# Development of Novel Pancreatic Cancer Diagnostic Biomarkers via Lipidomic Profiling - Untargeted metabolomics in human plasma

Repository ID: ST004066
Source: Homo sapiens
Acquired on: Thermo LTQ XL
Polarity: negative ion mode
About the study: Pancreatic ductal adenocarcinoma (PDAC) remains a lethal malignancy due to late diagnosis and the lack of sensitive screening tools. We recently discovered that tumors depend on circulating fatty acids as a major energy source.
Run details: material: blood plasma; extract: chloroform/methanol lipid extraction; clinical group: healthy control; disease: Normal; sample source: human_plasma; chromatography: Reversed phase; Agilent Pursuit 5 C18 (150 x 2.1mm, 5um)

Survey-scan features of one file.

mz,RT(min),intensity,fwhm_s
91.0,2.01,9.0e5,5
255.8,2.01,2.3e5,21
219.8,2.01,1.4e5,18
293.2,2.02,1.0e6,8
329.2,2.02,3.1e5,8
351.1,2.02,1.4e5,5
191.1,2.03,5.7e5,8
228.9,2.13,7.2e4,4
119.9,2.19,8.8e4,14
91.0,2.20,1.2e6,4
103.0,2.20,6.6e5,44
105.0,2.20,2.3e5,45
164.9,2.20,2.2e5,55
89.0,2.20,1.2e5,9
97.0,2.20,1.1e5,12
131.0,2.20,8.2e4,3
166.9,2.20,7.4e4,18
91.0,2.31,1.6e6,2
213.0,2.31,2.2e5,48
170.9,2.31,2.2e5,4
141.0,2.31,1.6e5,6
238.9,2.31,1.5e5,56
242.9,2.31,1.5e5,57
160.9,2.31,1.1e5,25
232.9,2.31,1.0e5,45
169.0,2.31,9.1e4,56
159.0,2.31,8.8e4,49
228.9,2.31,8.4e4,21
267.1,2.42,9.9e4,5
89.0,2.58,1.0e5,9
97.0,2.58,7.1e4,5
265.1,2.59,2.0e5,8
91.0,2.67,9.1e5,2
233.2,2.67,3.3e5,7
175.0,2.67,3.2e5,70
297.2,2.67,2.6e5,13
215.2,2.78,8.2e4,6
309.2,2.86,6.2e4,5
229.2,2.87,5.8e4,9
239.1,2.89,9.4e4,9
321.2,2.89,6.1e4,3
91.0,2.96,1.2e6,3
311.2,2.96,1.0e6,12
249.0,2.96,1.8e5,78
379.2,2.96,9.1e4,5
113.0,3.00,1.7e6,83
91.0,3.00,1.5e6,2
181.0,3.00,2.9e5,50
427.3,3.07,1.1e6,6
459.3,3.07,3.8e5,7
449.3,3.07,2.1e5,8
391.3,3.08,5.8e6,6
454.3,3.08,1.1e5,4
395.2,3.13,1.5e5,6
295.2,3.16,8.3e4,4
325.2,3.19,9.7e5,12
293.2,3.19,1.6e5,8
241.2,3.19,1.1e5,5
250.1,3.20,5.7e5,6
238.9,3.21,7.7e4,29
105.0,3.24,1.2e5,21
159.0,3.24,6.2e4,7
343.2,3.25,1.8e5,9
229.2,3.28,6.7e4,48
277.2,3.31,1.3e5,5
323.2,3.32,5.0e5,5
313.1,3.32,2.7e5,5
315.1,3.32,1.0e5,4
339.2,3.39,9.1e5,9
297.2,3.39,1.1e5,9
407.2,3.40,7.0e4,6
170.9,3.44,5.1e4,6
243.2,3.45,1.1e5,28
512.3,3.50,1.4e5,4
159.0,3.50,4.9e4,11
586.3,3.51,1.5e5,5
257.2,3.51,9.2e4,50
169.0,3.51,5.5e4,21
201.1,3.51,5.1e4,11
145.1,3.56,4.6e4,9
319.2,3.57,1.2e5,4
269.2,3.64,6.5e4,6
473.3,3.65,6.3e5,6
538.3,3.65,4.2e5,5
378.2,3.65,5.4e4,2
528.3,3.66,5.4e4,2
341.2,3.71,1.5e5,4
249.1,3.73,1.8e5,5
297.2,3.73,7.7e4,15
201.1,3.73,6.1e4,23
612.3,3.78,2.9e5,5
524.3,3.79,3.3e5,5
588.3,3.79,2.8e5,5
271.2,3.80,1.1e5,52
187.1,3.80,7.1e4,46
500.3,3.80,1.6e5,5
564.3,3.82,1.1e6,5
285.2,3.82,1.3e5,32
295.2,3.82,8.3e4,4
632.3,3.82,6.0e4,3
